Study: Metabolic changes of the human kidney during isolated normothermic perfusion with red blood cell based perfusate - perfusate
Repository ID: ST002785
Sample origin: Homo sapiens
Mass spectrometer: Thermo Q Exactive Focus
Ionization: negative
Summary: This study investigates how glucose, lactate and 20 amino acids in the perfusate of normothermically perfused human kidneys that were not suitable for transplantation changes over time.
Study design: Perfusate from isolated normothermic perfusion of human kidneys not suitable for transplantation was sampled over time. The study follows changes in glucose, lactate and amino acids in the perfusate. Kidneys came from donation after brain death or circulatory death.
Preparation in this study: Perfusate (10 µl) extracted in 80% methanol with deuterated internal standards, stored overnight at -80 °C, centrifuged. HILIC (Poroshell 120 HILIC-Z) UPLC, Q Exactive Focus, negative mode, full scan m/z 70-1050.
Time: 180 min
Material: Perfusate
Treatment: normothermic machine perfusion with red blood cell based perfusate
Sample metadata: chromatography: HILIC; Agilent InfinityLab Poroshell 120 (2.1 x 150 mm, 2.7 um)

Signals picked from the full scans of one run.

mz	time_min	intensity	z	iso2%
444.901	12.75	4.2e4	-	-
75.009	12.75	3.0e4	-	-
188.939	12.75	2.4e5	-	-
458.922	12.75	6.7e4	-	-
181.072	12.75	4.8e4	-	-
223.110	12.75	4.7e4	-	-
119.001	12.75	4.3e4	-	-
376.907	12.75	4.0e4	-	-
99.033	12.75	3.5e4	-	-
280.921	12.76	2.6e5	-	-
310.935	12.76	1.4e5	-	-
84.991	12.76	1.2e5	-	-
201.412	12.76	7.9e4	-	-
294.904	12.76	5.3e4	-	-
272.958	12.76	4.0e4	-	-
254.371	12.76	4.0e4	-	-
169.011	12.77	6.1e4	-	-
139.081	12.77	3.0e4	-	-
132.868	12.77	1.0e5	-	-
188.059	12.77	6.1e4	-	-
206.950	12.77	4.8e4	-	-
140.138	12.77	3.8e4	-	-
265.148	12.77	3.7e4	-	-
312.880	12.77	3.3e4	-	-
193.911	12.78	6.1e4	-	-
178.963	12.78	4.7e4	-	-
337.236	12.78	4.1e4	-	-
544.813	12.78	3.7e4	-	-
104.035	12.78	3.7e4	-	-
118.969	12.78	3.5e4	-	-
260.998	12.78	3.0e4	-	-
187.108	12.78	7.6e4	-	-
141.904	12.78	4.6e4	-	-
384.931	12.78	4.1e4	-	-
82.003	12.79	1.2e5	-	-
392.043	12.79	6.4e4	-	-
302.947	12.79	4.8e4	-	-
113.993	12.79	3.1e4	-	-
288.083	12.79	3.8e4	-	-
703.950	12.79	3.3e4	-	-
137.996	12.80	4.6e4	-	-
76.979	12.80	6.5e4	-	-
177.983	12.80	6.2e4	-	-
145.970	12.80	5.0e4	-	-
315.254	12.80	3.7e4	-	-
293.176	12.80	3.2e4	-	-
254.961	12.81	5.9e4	-	-
178.980	12.81	3.8e4	-	-
141.053	12.81	8.7e4	-	-
220.945	12.81	5.0e4	-	-
174.907	12.81	4.6e4	-	-
190.955	12.81	3.9e4	-	-
118.051	12.81	3.5e4	-	-
253.217	12.81	3.1e4	-	-
725.932	12.81	2.9e4	-	-
410.858	12.82	7.5e4	-	-
428.022	12.82	3.6e4	-	-
256.906	12.82	3.2e4	-	-
157.994	12.82	6.8e4	-	-
111.947	12.82	5.0e4	-	-
337.236	12.82	3.5e4	-	-
174.896	12.83	2.5e5	-	-
182.988	12.83	1.6e5	-	-
198.966	12.83	1.4e5	-	-
390.063	12.83	8.7e4	-	-
344.319	12.83	6.0e4	-	-
272.922	12.83	5.6e4	-	-
159.939	12.83	4.7e4	-	-
131.035	12.83	3.9e4	-	-
314.908	12.84	2.3e5	-	-
119.070	12.84	5.1e4	-	-
143.072	12.84	4.8e4	-	-
474.046	12.84	4.4e4	-	-
221.067	12.84	3.0e4	-	-
506.007	12.84	1.7e5	-	-
250.145	12.84	6.6e4	-	-
414.087	12.84	3.5e4	-	-
274.887	12.84	3.1e4	-	-
293.926	12.85	5.0e4	-	-
514.844	12.85	3.6e4	-	-
138.999	12.85	3.0e4	-	-
82.003	12.85	9.4e4	-	-
165.951	12.85	6.3e4	-	-
79.957	12.85	3.8e4	-	-
201.026	12.86	6.8e4	-	-
134.865	12.86	5.3e4	-	-
151.040	12.86	3.4e4	-	-
250.939	12.86	3.4e4	-	-
119.000	12.86	5.0e4	-	-
174.894	12.87	2.7e5	-	-
141.064	12.87	1.8e5	-	-
175.021	12.87	1.1e5	-	-
856.716	12.87	3.0e4	-	-
570.849	12.87	1.7e5	-	-
236.971	12.87	3.0e4	-	-
116.035	12.88	5.0e4	-	-
154.947	12.88	4.7e4	-	-
141.054	12.88	4.6e4	-	-
188.059	12.88	3.8e4	-	-
213.186	12.88	3.2e4	-	-
360.989	12.88	3.0e4	-	-
254.371	12.88	4.3e4	-	-
274.887	12.88	3.2e4	-	-
147.947	12.89	4.7e4	-	-
96.986	12.89	3.0e4	-	-
281.248	12.90	3.8e4	-	-
306.876	12.90	3.2e4	-	-
174.896	12.90	2.5e5	-	-
196.866	12.90	5.7e4	-	-
304.079	12.90	3.2e4	-	-
138.936	12.90	2.9e4	-	-
174.907	12.91	4.9e4	-	-
117.056	12.91	4.0e4	-	-
187.098	12.91	3.4e4	-	-
232.915	12.91	5.8e4	-	-
82.003	12.91	5.8e4	-	-
166.957	12.91	3.6e4	-	-
162.894	12.91	3.4e4	-	-
169.086	12.91	2.9e4	-	-
114.056	12.91	2.9e4	-	-
123.022	12.92	7.9e4	-	-
157.050	12.92	1.2e5	-	-
139.081	12.92	3.0e4	-	-
161.045	12.93	2.2e5	-	-
147.049	12.93	4.5e4	-	-
221.066	12.93	3.6e4	-	-
229.119	12.93	9.1e4	-	-
172.901	12.93	7.7e4	-	-
485.027	12.93	7.1e4	-	-
98.967	12.93	5.6e4	-	-
398.900	12.93	3.6e4	-	-
768.791	12.93	2.9e4	-	-
174.041	12.94	3.4e4	-	-
486.021	12.94	3.3e4	-	-
166.022	12.95	1.9e5	-	-
308.060	12.95	1.2e5	-	-
288.083	12.95	4.5e4	-	-
80.975	12.95	2.6e5	-	-
239.016	12.95	2.5e5	-	-
247.990	12.95	1.9e5	-	-
205.071	12.95	5.8e4	-	-
164.011	12.95	4.4e4	-	-
138.936	12.95	4.2e4	-	-
75.009	12.95	3.7e4	-	-
173.045	12.95	3.4e4	-	-
151.061	12.95	3.2e4	-	-
370.061	12.96	1.8e5	-	-
134.973	12.96	1.3e5	-	-
235.954	12.96	6.5e4	-	-
174.012	12.96	5.8e4	-	-
132.030	12.96	5.7e4	-	-
122.033	12.96	4.3e4	-	-
188.966	12.96	4.2e4	-	-
153.992	12.96	3.5e4	-	-
79.957	12.96	3.4e4	-	-
145.051	12.96	3.2e4	-	-
103.004	12.96	8.3e4	-	-
158.046	12.96	7.9e4	-	-
290.107	12.96	4.0e4	-	-
187.072	12.96	3.5e4	-	-
133.014	12.97	1.5e5	-	-
123.022	12.97	1.1e5	-	-
162.041	12.97	9.2e4	-	-
94.990	12.97	7.8e4	-	-
210.088	12.97	3.6e4	-	-
290.088	12.97	3.7e4	-	-
128.951	12.97	3.1e4	-	-
189.077	12.98	8.7e4	-	-
176.064	12.98	6.5e4	-	-
76.970	12.98	5.4e4	-	-
236.971	12.98	3.3e4	-	-
249.987	12.98	3.2e4	-	-
115.007	12.98	2.7e5	-	-
205.035	12.98	1.5e5	-	-
177.040	12.98	1.5e5	-	-
163.024	12.98	1.1e5	-	-
191.056	12.98	7.4e4	-	-
190.035	12.98	7.4e4	-	-
111.000	12.98	6.9e4	-	-
659.987	12.98	5.4e4	-	-
196.866	12.98	4.5e4	-	-
125.900	12.98	4.0e4	-	-
76.979	12.98	3.2e4	-	-
343.994	12.99	5.0e4	-	-
159.030	12.99	3.6e4	-	-
161.108	12.99	3.2e4	-	-
289.076	13.00	2.0e5	1	-
388.876	13.00	6.0e4	-	-
252.944	13.00	2.9e4	-	-
141.063	13.00	1.1e5	-	-
141.055	13.00	3.3e4	-	-
145.077	13.00	2.9e4	-	-
193.024	13.01	6.6e4	-	-
140.981	13.01	3.8e4	-	-
214.911	13.01	3.5e4	-	-
159.077	13.01	3.5e4	-	-
284.920	13.01	3.0e4	-	-
149.009	13.01	6.6e4	-	-
79.957	13.01	4.2e4	-	-
105.019	13.02	9.9e4	-	-
